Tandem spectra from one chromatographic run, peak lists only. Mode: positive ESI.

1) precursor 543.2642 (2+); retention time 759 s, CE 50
strong (>30%): 228.4162
medium (5-30%): 123.7753 127.0868 268.6061 378.2152

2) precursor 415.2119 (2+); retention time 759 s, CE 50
strong (>30%): 126.0547 127.0868 175.1190 189.0867 228.3913 228.4016 228.4372 228.4561 276.1883 613.3448

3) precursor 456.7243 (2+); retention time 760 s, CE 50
strong (>30%): 129.1022 187.1077 228.4221
medium (5-30%): 143.0835 181.0395 264.9178 300.8571 322.7487 531.2936 872.5026

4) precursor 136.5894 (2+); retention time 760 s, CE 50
strong (>30%): 70.0649
medium (5-30%): 81.6370 85.9070 91.0542 128.5444 155.8300 175.1192 226.2217 228.4205 267.2615

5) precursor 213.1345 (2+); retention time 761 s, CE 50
strong (>30%): 110.0711
medium (5-30%): 60.0555 70.0650 83.0602 86.0963 93.0446 116.0704 175.1189 288.2029
weak (<5%): 158.0923

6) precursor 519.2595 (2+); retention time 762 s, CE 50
strong (>30%): 187.1074 228.4009 228.4328
medium (5-30%): 127.0872 129.1016 141.1024 155.0822 171.0764 497.2624 592.3307

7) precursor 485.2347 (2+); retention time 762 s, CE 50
strong (>30%): 228.4176
medium (5-30%): 129.1025 192.3564 341.2289 368.7226 513.2755 726.3517 869.6456

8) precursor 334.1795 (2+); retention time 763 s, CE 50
strong (>30%): 84.0805 85.0844 86.0600 127.0865 129.1019 130.1055 228.4243 513.2780
medium (5-30%): 155.0809 175.1193

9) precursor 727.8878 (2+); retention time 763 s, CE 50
strong (>30%): 228.4174
medium (5-30%): 171.0764 199.1653 204.9055 356.2242 374.6553 500.2967 634.3226 680.3018 727.8840

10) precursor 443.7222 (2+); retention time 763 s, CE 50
strong (>30%): 97.6073 102.0555 115.0866 116.0702 117.5619 127.0867 175.1188 228.4083 817.8691

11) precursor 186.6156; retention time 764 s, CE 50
strong (>30%): 70.0650
medium (5-30%): 44.0494 84.0808 129.1020

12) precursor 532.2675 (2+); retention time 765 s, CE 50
strong (>30%): 228.3979 228.4288
medium (5-30%): 127.0502 127.0867 155.0826 554.3077 859.3411

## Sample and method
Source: Escherichia coli
Instrument: Thermo Orbitrap Exploris 240
Time: 4 h
Strain: clinical isolate
Treatment: untreated growth control
Material: culture supernatant
Title: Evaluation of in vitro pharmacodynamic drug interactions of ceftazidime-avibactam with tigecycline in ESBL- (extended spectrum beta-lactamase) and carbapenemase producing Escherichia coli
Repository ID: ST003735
